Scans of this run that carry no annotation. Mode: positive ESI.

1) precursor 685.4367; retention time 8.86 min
| m/z | rel. int. |
|---|---|
| 685.436 | 999 |

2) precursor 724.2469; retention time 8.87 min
| m/z | rel. int. |
|---|---|
| 685.435 | 999 |
| 686.439 | 382 |
| 687.443 | 76 |
| 709.483 | 29 |
| 709.738 | 46 |
| 709.986 | 29 |
| 720.739 | 44 |
| 720.993 | 30 |
| 721.247 | 24 |
| 724.246 | 489 |

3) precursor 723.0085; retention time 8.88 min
| m/z | rel. int. |
|---|---|
| 685.436 | 999 |
| 686.440 | 382 |
| 687.442 | 46 |
| 709.485 | 34 |
| 709.739 | 27 |
| 709.990 | 27 |
| 720.489 | 46 |
| 720.741 | 71 |
| 720.996 | 83 |
| 721.246 | 41 |
| 721.493 | 25 |

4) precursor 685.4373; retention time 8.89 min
| m/z | rel. int. |
|---|---|
| 519.256 | 5 |
| 685.436 | 999 |

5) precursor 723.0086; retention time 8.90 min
| m/z | rel. int. |
|---|---|
| 685.437 | 999 |
| 686.439 | 398 |
| 687.441 | 42 |
| 709.736 | 44 |
| 709.991 | 35 |
| 720.491 | 64 |
| 720.744 | 88 |
| 720.993 | 75 |
| 721.243 | 36 |
| 721.488 | 22 |

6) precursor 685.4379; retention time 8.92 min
| m/z | rel. int. |
|---|---|
| 685.437 | 999 |

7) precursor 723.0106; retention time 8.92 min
| m/z | rel. int. |
|---|---|
| 685.438 | 999 |
| 686.441 | 361 |
| 687.444 | 52 |
| 709.485 | 36 |
| 709.736 | 35 |
| 709.987 | 30 |
| 710.236 | 24 |
| 720.492 | 53 |
| 720.746 | 84 |
| 720.992 | 62 |
| 721.247 | 41 |
| 721.498 | 26 |

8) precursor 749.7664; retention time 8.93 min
| m/z | rel. int. |
|---|---|
| 88.072 | 159 |
| 685.435 | 505 |
| 709.484 | 302 |
| 709.738 | 487 |
| 709.988 | 414 |
| 710.244 | 230 |
| 724.251 | 141 |
| 735.248 | 132 |
| 735.505 | 130 |
| 746.012 | 159 |
| 746.258 | 385 |
| 746.511 | 513 |
| 746.762 | 386 |
| 749.767 | 999 |

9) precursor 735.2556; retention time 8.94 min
| m/z | rel. int. |
|---|---|
| 380.236 | 219 |
| 415.926 | 133 |
| 435.274 | 145 |
| 525.347 | 254 |
| 554.372 | 197 |
| 554.871 | 134 |
| 583.390 | 136 |
| 583.898 | 155 |
| 641.443 | 189 |
| 709.738 | 134 |
| 723.990 | 222 |
| 724.250 | 149 |
| 733.289 | 207 |
| 735.255 | 999 |

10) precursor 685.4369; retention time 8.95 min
| m/z | rel. int. |
|---|---|
| 519.253 | 7 |
| 685.437 | 999 |

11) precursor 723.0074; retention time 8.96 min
| m/z | rel. int. |
|---|---|
| 685.437 | 999 |
| 686.441 | 390 |
| 687.445 | 45 |
| 709.489 | 26 |
| 709.735 | 39 |
| 709.989 | 44 |
| 710.236 | 32 |
| 720.493 | 61 |
| 720.741 | 91 |
| 720.993 | 58 |
| 721.246 | 54 |
| 721.494 | 30 |

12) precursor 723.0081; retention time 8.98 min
| m/z | rel. int. |
|---|---|
| 685.438 | 999 |
| 686.440 | 425 |
| 687.443 | 41 |
| 709.484 | 22 |
| 709.735 | 55 |
| 709.987 | 44 |
| 710.236 | 31 |
| 710.486 | 20 |
| 720.495 | 56 |
| 720.744 | 86 |
| 720.995 | 84 |
| 721.243 | 46 |
| 721.491 | 29 |

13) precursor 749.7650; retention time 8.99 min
| m/z | rel. int. |
|---|---|
| 685.437 | 547 |
| 686.443 | 259 |
| 709.487 | 762 |
| 709.737 | 527 |
| 709.987 | 547 |
| 710.241 | 356 |
| 735.253 | 245 |
| 746.010 | 284 |
| 746.258 | 924 |
| 746.512 | 629 |
| 746.762 | 694 |
| 747.012 | 349 |
| 747.261 | 210 |
| 749.766 | 999 |

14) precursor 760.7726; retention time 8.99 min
| m/z | rel. int. |
|---|---|
| 723.992 | 528 |
| 724.247 | 944 |
| 724.499 | 565 |
| 724.747 | 285 |
| 738.509 | 513 |
| 738.751 | 595 |
| 739.010 | 538 |
| 739.262 | 356 |
| 757.271 | 875 |
| 757.518 | 941 |
| 757.773 | 467 |
| 758.023 | 389 |
| 758.128 | 248 |
| 760.771 | 999 |

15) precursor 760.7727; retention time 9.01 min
| m/z | rel. int. |
|---|---|
| 723.995 | 554 |
| 724.247 | 739 |
| 724.499 | 760 |
| 724.755 | 315 |
| 738.509 | 391 |
| 738.758 | 641 |
| 739.010 | 612 |
| 746.508 | 223 |
| 757.018 | 255 |
| 757.265 | 292 |
| 757.521 | 589 |
| 757.770 | 501 |
| 758.020 | 291 |
| 760.773 | 999 |

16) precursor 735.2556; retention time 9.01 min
| m/z | rel. int. |
|---|---|
| 409.259 | 141 |
| 438.283 | 132 |
| 454.964 | 92 |
| 496.321 | 133 |
| 554.871 | 96 |
| 583.390 | 112 |
| 612.416 | 116 |
| 641.440 | 146 |
| 670.447 | 104 |
| 670.964 | 102 |
| 724.003 | 238 |
| 724.248 | 112 |
| 724.492 | 93 |
| 735.255 | 999 |

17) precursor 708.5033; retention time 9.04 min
| m/z | rel. int. |
|---|---|
| 104.954 | 302 |
| 186.971 | 267 |
| 495.263 | 676 |
| 496.331 | 263 |
| 525.352 | 247 |
| 551.326 | 999 |
| 583.389 | 260 |
| 607.393 | 999 |
| 608.395 | 472 |
| 612.416 | 322 |
| 641.436 | 342 |
| 663.456 | 754 |
| 664.459 | 577 |
| 706.494 | 314 |

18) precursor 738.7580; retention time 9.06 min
| m/z | rel. int. |
|---|---|
| 720.995 | 38 |
| 723.998 | 191 |
| 724.247 | 311 |
| 724.497 | 247 |
| 724.749 | 143 |
| 724.996 | 63 |
| 725.248 | 31 |
| 735.003 | 56 |
| 735.252 | 174 |
| 735.504 | 264 |
| 735.754 | 205 |
| 736.007 | 50 |
| 736.255 | 39 |
| 738.758 | 999 |

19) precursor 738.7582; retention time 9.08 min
| m/z | rel. int. |
|---|---|
| 720.996 | 34 |
| 723.998 | 219 |
| 724.245 | 319 |
| 724.497 | 231 |
| 724.747 | 151 |
| 724.999 | 64 |
| 725.498 | 33 |
| 735.014 | 34 |
| 735.252 | 193 |
| 735.505 | 232 |
| 735.757 | 175 |
| 736.003 | 78 |
| 736.250 | 33 |
| 738.759 | 999 |

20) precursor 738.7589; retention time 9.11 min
| m/z | rel. int. |
|---|---|
| 709.737 | 36 |
| 720.993 | 30 |
| 723.998 | 205 |
| 724.248 | 299 |
| 724.499 | 213 |
| 724.750 | 127 |
| 725.001 | 46 |
| 725.252 | 27 |
| 735.002 | 53 |
| 735.251 | 205 |
| 735.506 | 220 |
| 735.756 | 134 |
| 736.009 | 76 |
| 738.759 | 999 |

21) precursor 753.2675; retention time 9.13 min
| m/z | rel. int. |
|---|---|
| 685.439 | 410 |
| 709.487 | 381 |
| 709.734 | 732 |
| 709.987 | 592 |
| 710.236 | 298 |
| 738.505 | 260 |
| 738.760 | 645 |
| 739.007 | 419 |
| 739.260 | 313 |
| 749.768 | 747 |
| 750.014 | 999 |
| 750.265 | 643 |
| 750.516 | 415 |
| 753.270 | 962 |

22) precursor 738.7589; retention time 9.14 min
| m/z | rel. int. |
|---|---|
| 709.735 | 51 |
| 709.990 | 56 |
| 723.996 | 191 |
| 724.247 | 361 |
| 724.497 | 280 |
| 724.750 | 141 |
| 724.992 | 76 |
| 735.005 | 49 |
| 735.255 | 212 |
| 735.506 | 210 |
| 735.756 | 139 |
| 736.008 | 101 |
| 736.256 | 39 |
| 738.759 | 999 |

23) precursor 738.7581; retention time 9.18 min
| m/z | rel. int. |
|---|---|
| 496.332 | 37 |
| 519.257 | 54 |
| 723.992 | 205 |
| 724.246 | 276 |
| 724.499 | 219 |
| 724.753 | 148 |
| 724.998 | 47 |
| 735.007 | 53 |
| 735.255 | 199 |
| 735.505 | 217 |
| 735.758 | 138 |
| 736.002 | 50 |
| 736.248 | 43 |
| 738.758 | 999 |

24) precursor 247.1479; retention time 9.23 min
| m/z | rel. int. |
|---|---|
| 83.021 | 42 |
| 107.022 | 58 |
| 124.053 | 999 |
| 125.056 | 48 |
| 148.057 | 220 |
| 165.086 | 105 |
| 184.863 | 35 |

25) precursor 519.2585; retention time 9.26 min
| m/z | rel. int. |
|---|---|
| 80.906 | 17 |
| 104.956 | 46 |
| 128.919 | 11 |
| 184.864 | 110 |
| 185.864 | 32 |
| 186.970 | 40 |
| 214.944 | 16 |
| 226.851 | 28 |
| 228.955 | 17 |
| 266.872 | 12 |
| 346.779 | 19 |
| 519.258 | 999 |

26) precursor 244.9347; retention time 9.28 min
| m/z | rel. int. |
|---|---|
| 80.906 | 157 |
| 82.904 | 67 |
| 83.020 | 43 |
| 104.955 | 65 |
| 107.023 | 104 |
| 124.053 | 999 |
| 148.057 | 279 |
| 149.059 | 25 |
| 165.086 | 94 |
| 184.865 | 107 |

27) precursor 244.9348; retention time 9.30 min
| m/z | rel. int. |
|---|---|
| 80.906 | 138 |
| 82.904 | 46 |
| 83.018 | 34 |
| 104.956 | 66 |
| 107.024 | 128 |
| 124.053 | 999 |
| 148.056 | 199 |
| 165.087 | 66 |
| 184.864 | 60 |
| 189.087 | 21 |

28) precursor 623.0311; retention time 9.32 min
| m/z | rel. int. |
|---|---|
| 184.864 | 172 |
| 204.915 | 188 |
| 228.961 | 307 |
| 287.932 | 141 |
| 393.963 | 268 |
| 395.960 | 149 |
| 413.968 | 228 |
| 415.967 | 139 |
| 455.982 | 235 |
| 475.989 | 305 |
| 477.985 | 506 |
| 540.005 | 882 |
| 558.014 | 375 |
| 623.031 | 999 |

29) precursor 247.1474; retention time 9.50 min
| m/z | rel. int. |
|---|---|
| 83.017 | 54 |
| 107.022 | 116 |
| 120.046 | 116 |
| 124.053 | 999 |
| 125.053 | 73 |
| 148.056 | 265 |
| 154.043 | 57 |
| 165.084 | 109 |

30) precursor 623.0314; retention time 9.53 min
| m/z | rel. int. |
|---|---|
| 289.928 | 73 |
| 331.941 | 111 |
| 351.949 | 111 |
| 393.962 | 234 |
| 413.971 | 175 |
| 415.967 | 144 |
| 455.982 | 203 |
| 457.978 | 78 |
| 475.989 | 244 |
| 477.984 | 385 |
| 540.003 | 999 |
| 541.005 | 79 |
| 558.015 | 284 |
| 623.033 | 780 |

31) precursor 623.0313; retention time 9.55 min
| m/z | rel. int. |
|---|---|
| 289.928 | 78 |
| 290.914 | 57 |
| 331.941 | 135 |
| 351.949 | 99 |
| 393.963 | 216 |
| 413.968 | 117 |
| 415.965 | 121 |
| 455.980 | 217 |
| 475.990 | 246 |
| 477.984 | 379 |
| 540.003 | 999 |
| 541.005 | 88 |
| 558.015 | 326 |
| 623.031 | 856 |

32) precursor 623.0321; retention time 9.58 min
| m/z | rel. int. |
|---|---|
| 289.928 | 69 |
| 331.943 | 143 |
| 351.949 | 94 |
| 393.962 | 219 |
| 413.968 | 142 |
| 415.965 | 140 |
| 455.981 | 190 |
| 457.979 | 75 |
| 475.988 | 243 |
| 477.984 | 390 |
| 540.003 | 999 |
| 541.006 | 98 |
| 558.013 | 343 |
| 623.031 | 878 |

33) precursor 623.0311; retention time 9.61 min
| m/z | rel. int. |
|---|---|
| 289.927 | 84 |
| 331.940 | 137 |
| 351.947 | 109 |
| 393.962 | 264 |
| 413.970 | 150 |
| 415.965 | 149 |
| 455.981 | 232 |
| 457.977 | 71 |
| 475.988 | 246 |
| 477.983 | 405 |
| 540.003 | 999 |
| 541.007 | 106 |
| 558.015 | 320 |
| 623.031 | 918 |

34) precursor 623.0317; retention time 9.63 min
| m/z | rel. int. |
|---|---|
| 289.927 | 76 |
| 331.942 | 136 |
| 351.948 | 94 |
| 393.962 | 226 |
| 413.968 | 131 |
| 415.966 | 148 |
| 455.981 | 170 |
| 457.978 | 69 |
| 475.988 | 229 |
| 477.984 | 402 |
| 540.004 | 999 |
| 541.003 | 94 |
| 558.013 | 305 |
| 623.031 | 815 |

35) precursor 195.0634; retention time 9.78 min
| m/z | rel. int. |
|---|---|
| 70.914 | 192 |
| 72.894 | 417 |
| 90.908 | 115 |
| 110.035 | 136 |
| 111.948 | 106 |
| 114.912 | 155 |
| 123.008 | 105 |
| 132.926 | 999 |
| 138.035 | 531 |
| 142.923 | 326 |
| 150.939 | 887 |
| 155.945 | 122 |
| 173.957 | 106 |
| 195.063 | 119 |

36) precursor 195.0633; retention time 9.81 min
| m/z | rel. int. |
|---|---|
| 70.914 | 246 |
| 72.894 | 373 |
| 90.908 | 110 |
| 110.034 | 168 |
| 111.949 | 108 |
| 114.912 | 142 |
| 132.926 | 999 |
| 138.034 | 560 |
| 142.923 | 257 |
| 150.939 | 937 |
| 155.945 | 120 |
| 168.951 | 101 |
| 173.957 | 101 |
| 195.063 | 197 |

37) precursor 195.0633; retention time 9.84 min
| m/z | rel. int. |
|---|---|
| 70.914 | 228 |
| 72.894 | 357 |
| 90.908 | 133 |
| 110.035 | 189 |
| 111.948 | 100 |
| 114.912 | 145 |
| 130.930 | 93 |
| 132.926 | 999 |
| 138.034 | 665 |
| 142.923 | 259 |
| 150.939 | 923 |
| 168.952 | 107 |
| 173.958 | 90 |
| 195.063 | 209 |

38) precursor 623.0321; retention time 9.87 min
| m/z | rel. int. |
|---|---|
| 289.927 | 74 |
| 331.941 | 151 |
| 351.950 | 104 |
| 393.962 | 252 |
| 413.968 | 165 |
| 415.965 | 137 |
| 455.982 | 218 |
| 457.976 | 71 |
| 475.989 | 248 |
| 477.984 | 397 |
| 540.003 | 999 |
| 541.007 | 85 |
| 558.014 | 361 |
| 623.031 | 831 |

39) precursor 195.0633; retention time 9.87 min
| m/z | rel. int. |
|---|---|
| 70.914 | 165 |
| 72.893 | 267 |
| 110.035 | 266 |
| 111.948 | 100 |
| 114.912 | 135 |
| 123.009 | 137 |
| 132.926 | 999 |
| 138.035 | 801 |
| 142.923 | 224 |
| 150.939 | 817 |
| 155.945 | 142 |
| 168.952 | 93 |
| 173.957 | 120 |
| 195.063 | 227 |

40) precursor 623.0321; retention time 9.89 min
| m/z | rel. int. |
|---|---|
| 289.927 | 86 |
| 331.942 | 154 |
| 351.948 | 103 |
| 393.961 | 264 |
| 413.969 | 171 |
| 415.965 | 163 |
| 455.981 | 207 |
| 457.976 | 68 |
| 475.988 | 261 |
| 477.984 | 429 |
| 540.003 | 999 |
| 541.007 | 99 |
| 558.014 | 374 |
| 623.031 | 808 |

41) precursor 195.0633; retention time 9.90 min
| m/z | rel. int. |
|---|---|
| 70.914 | 139 |
| 72.894 | 338 |
| 90.908 | 150 |
| 110.035 | 275 |
| 114.912 | 131 |
| 123.009 | 133 |
| 132.926 | 957 |
| 138.035 | 999 |
| 142.923 | 241 |
| 150.939 | 952 |
| 155.945 | 149 |
| 168.953 | 135 |
| 173.958 | 127 |
| 195.063 | 253 |

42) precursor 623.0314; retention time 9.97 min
| m/z | rel. int. |
|---|---|
| 289.928 | 73 |
| 331.942 | 137 |
| 351.950 | 108 |
| 393.961 | 261 |
| 413.968 | 151 |
| 415.964 | 143 |
| 455.982 | 209 |
| 457.979 | 65 |
| 475.989 | 222 |
| 477.985 | 356 |
| 540.003 | 999 |
| 541.005 | 99 |
| 558.014 | 332 |
| 623.031 | 867 |

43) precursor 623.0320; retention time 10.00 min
| m/z | rel. int. |
|---|---|
| 289.928 | 86 |
| 331.942 | 170 |
| 351.950 | 98 |
| 393.962 | 253 |
| 413.969 | 158 |
| 415.964 | 140 |
| 455.981 | 212 |
| 457.976 | 67 |
| 475.988 | 237 |
| 477.984 | 390 |
| 540.003 | 999 |
| 541.007 | 99 |
| 558.014 | 334 |
| 623.031 | 811 |

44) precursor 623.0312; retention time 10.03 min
| m/z | rel. int. |
|---|---|
| 289.926 | 75 |
| 331.941 | 152 |
| 351.949 | 110 |
| 393.961 | 263 |
| 413.969 | 153 |
| 415.964 | 135 |
| 455.982 | 190 |
| 457.978 | 78 |
| 475.988 | 264 |
| 477.984 | 410 |
| 540.002 | 999 |
| 541.004 | 89 |
| 558.013 | 334 |
| 623.031 | 820 |

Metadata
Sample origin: Paenibacillus
Acquired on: impact HD
Treatment: coffee extract
Medium: BHI
Time: 96 h
Material: bacterial culture extract
Dataset: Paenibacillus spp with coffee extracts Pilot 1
